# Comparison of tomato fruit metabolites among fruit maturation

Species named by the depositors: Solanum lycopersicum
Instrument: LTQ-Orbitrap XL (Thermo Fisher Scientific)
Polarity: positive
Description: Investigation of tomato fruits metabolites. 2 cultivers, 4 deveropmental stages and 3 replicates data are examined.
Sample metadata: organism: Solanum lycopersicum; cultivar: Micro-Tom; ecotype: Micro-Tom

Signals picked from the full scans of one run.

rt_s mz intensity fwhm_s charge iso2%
360 327.391 2.9e4 9 - -
363 607.265 2.1e5 58 1 -
363 626.279 3.6e4 108 - -
365 205.102 9.0e4 6 - -
365 641.271 5.7e4 67 - -
367 198.993 4.1e4 17 - -
367 321.066 3.1e4 26 - -
369 237.087 1.2e5 22 1 -
369 499.229 5.0e4 15 1 -
369 130.065 4.4e4 18 - -
369 188.058 3.5e4 19 - -
369 170.060 3.4e4 19 - -
369 205.068 3.3e4 16 - -
372 144.081 7.4e4 19 - -
372 666.189 4.5e4 12 - -
372 841.325 4.2e4 12 1 -
372 577.634 3.4e4 8 - -
372 453.151 2.7e4 16 - -
374 206.094 1.7e5 18 1 -
374 159.092 1.2e5 19 - -
374 625.276 1.1e5 476 - -
374 463.106 8.5e4 18 1 -
374 132.081 6.3e4 19 - -
374 304.014 6.1e4 23 - -
374 667.196 6.0e4 12 1 -
374 775.213 5.3e4 12 1 -
374 657.241 4.5e4 15 1 -
374 118.065 4.3e4 18 - -
374 198.992 4.2e4 11 - -
374 651.224 4.0e4 15 - -
374 513.208 4.0e4 18 1 -
374 870.279 3.6e4 12 1 -
374 637.235 3.5e4 16 - -
374 249.123 3.1e4 21 - -
374 449.228 2.8e4 14 - -
375 250.131 8.9e4 19 1 -
375 289.050 8.1e4 26 - -
375 447.134 6.0e4 19 1 -
375 479.151 4.1e4 18 - -
375 221.092 3.8e4 19 - -
375 462.098 3.8e4 19 - -
375 595.374 3.4e4 18 - -
375 227.079 3.4e4 22 - -
375 465.223 3.3e4 11 - -
375 629.255 3.1e4 15 - -
376 188.067 1.2e5 16 1 -
376 205.106 1.0e5 15 1 -
376 305.022 8.7e4 26 1 -
376 205.074 4.3e4 7 - -
376 205.120 4.1e4 8 - -
376 189.068 3.9e4 15 - -
376 407.171 3.6e4 12 - -
376 205.123 3.6e4 14 - -
376 188.081 3.3e4 20 - -
376 146.053 3.3e4 17 - -
378 185.165 6.6e4 14 - -
378 511.265 3.3e4 22 1 -
379 609.266 3.7e4 19 1 -
383 204.159 7.7e4 20 - -
386 608.268 5.0e4 446 - -
387 614.229 4.1e4 12 1 -
387 482.187 2.8e4 11 - -
392 327.410 2.8e4 22 - -
394 346.132 1.4e5 21 - -
394 183.065 2.8e4 16 - -
396 148.141 9.2e4 17 - -
396 436.342 4.1e4 48 - -
398 334.222 3.8e4 49 - -
398 1146.754 2.7e4 48 1 -
400 293.150 2.5e5 20 1 -
400 218.102 7.5e4 22 - -
402 326.145 1.7e5 23 1 -
407 263.113 4.9e4 15 - -
407 222.160 3.4e4 9 - -
407 632.202 3.1e4 24 - -
409 247.118 6.2e4 17 - -
409 280.139 3.6e4 17 - -
409 252.171 3.0e4 11 - -
411 409.170 7.1e4 15 1 -
413 631.198 9.1e4 30 - -
413 469.145 4.0e4 37 - -
413 352.233 3.6e4 46 - -
415 458.087 4.2e4 27 - -
416 243.123 1.6e5 33 1 -
416 506.187 8.1e4 15 1 20
416 277.093 4.5e4 19 - -
416 364.233 3.8e4 51 - -
416 218.139 3.0e4 40 - -
416 198.993 2.9e4 9 - -
418 248.186 1.2e5 20 1 -
418 450.233 7.4e4 22 1 -
418 384.188 5.0e4 13 - -
418 380.191 3.6e4 28 - -
418 327.395 3.0e4 17 - -
422 232.118 2.8e4 20 - -
424 427.157 4.5e4 27 - -
426 225.112 2.9e5 25 1 -
426 387.165 7.4e4 27 - -
426 459.095 5.0e4 25 1 -
426 189.091 3.5e4 28 - -
426 136.062 2.9e4 14 - -
428 429.134 2.9e4 29 - -
431 565.276 1.6e5 10 1 -
431 265.155 1.3e5 19 1 -
433 535.301 2.9e4 18 - -
434 318.155 1.1e5 16 1 -
434 424.218 5.5e4 23 1 -
434 523.265 4.4e4 14 - -
434 265.023 3.7e4 61 - -
436 467.275 5.2e4 21 1 -
436 161.110 4.6e4 15 - -
436 144.076 4.6e4 8 - -
436 161.104 4.0e4 11 - -
436 162.104 3.2e4 15 - -
436 523.301 2.7e4 20 - -
437 193.097 3.5e4 21 - -
437 507.306 2.9e4 18 - -
437 144.087 2.9e4 11 - -
439 234.134 4.9e4 17 - -
439 551.384 4.8e4 17 - -
439 461.264 3.3e4 18 - -
439 1261.796 2.9e4 17 1 -
440 421.233 4.1e4 17 - -
440 409.233 3.0e4 15 - -
440 483.234 2.8e4 17 - -
440 198.985 2.7e4 23 - -
441 479.275 4.5e4 18 - -
441 370.171 4.4e4 19 - -
441 405.238 4.0e4 17 - -
441 198.989 3.4e4 23 - -
441 433.233 3.3e4 17 - -
441 449.264 3.2e4 17 - -
441 403.223 3.0e4 17 - -
441 465.259 2.9e4 20 - -
441 477.259 2.8e4 21 1 -
443 340.160 1.5e5 18 1 -
443 578.292 4.5e4 26 1 -
443 161.111 3.2e4 14 - -
447 587.281 5.4e4 18 1 -
447 268.082 3.4e4 21 - -
447 327.422 3.4e4 11 - -
451 304.139 3.2e4 16 - -
452 292.212 9.6e4 17 - -
452 325.113 7.3e4 16 - -
452 265.128 4.5e4 15 - -
454 466.192 6.1e4 19 1 -
454 235.176 3.0e4 17 - -
459 179.070 4.4e4 19 - -
461 318.118 1.2e5 19 1 -
461 341.123 3.4e4 14 - -
463 139.039 1.3e5 19 1 -
463 301.092 9.3e4 19 1 -
463 360.111 3.6e4 20 - -
466 386.202 5.3e4 12 - -
468 401.114 9.3e4 18 1 -
471 288.181 5.3e4 39 - -
471 260.149 4.2e4 37 - -
473 247.118 2.3e5 18 1 -
475 469.145 2.2e5 12 1 -
475 229.107 6.8e4 16 - -
475 338.145 4.2e4 16 - -
475 648.225 4.1e4 12 - -
475 198.987 3.8e4 23 - -
475 1146.754 3.4e4 165 - -
475 279.988 2.7e4 138 - -
477 251.139 5.8e4 18 - -
477 230.175 3.3e4 16 - -
477 508.185 3.3e4 30 - -
480 517.155 9.0e4 13 1 -
480 396.186 5.2e4 17 - -
480 234.134 3.8e4 20 - -
482 217.155 1.9e5 13 1 -
482 424.091 7.1e4 28 - -
484 182.081 2.8e4 35 - -
486 295.129 5.1e4 15 - -
486 409.170 3.3e4 19 - -
488 392.155 6.4e4 19 1 -
488 450.233 3.1e4 21 - -
488 327.391 2.8e4 23 - -
490 312.165 4.6e4 17 - -
490 235.186 2.8e4 62 - -
490 198.980 2.8e4 15 - -
492 295.139 3.9e4 13 - -
492 444.236 2.9e4 12 - -
494 265.128 1.7e5 17 1 -
494 235.144 1.5e5 15 1 -
494 262.165 5.8e4 90 - -
494 287.110 3.7e4 17 - -
494 349.081 2.8e4 13 - -
496 292.212 1.4e5 28 1 -
498 314.280 1.2e5 13 1 -
500 811.919 6.2e4 242 - -
500 428.213 5.6e4 19 - -
500 436.342 4.6e4 162 - -
500 235.175 3.0e4 37 - -
500 384.150 2.8e4 18 - -
500 430.255 2.8e4 11 - -
501 243.123 6.6e4 58 - -
501 198.984 4.2e4 11 - -
501 295.085 3.6e4 24 - -
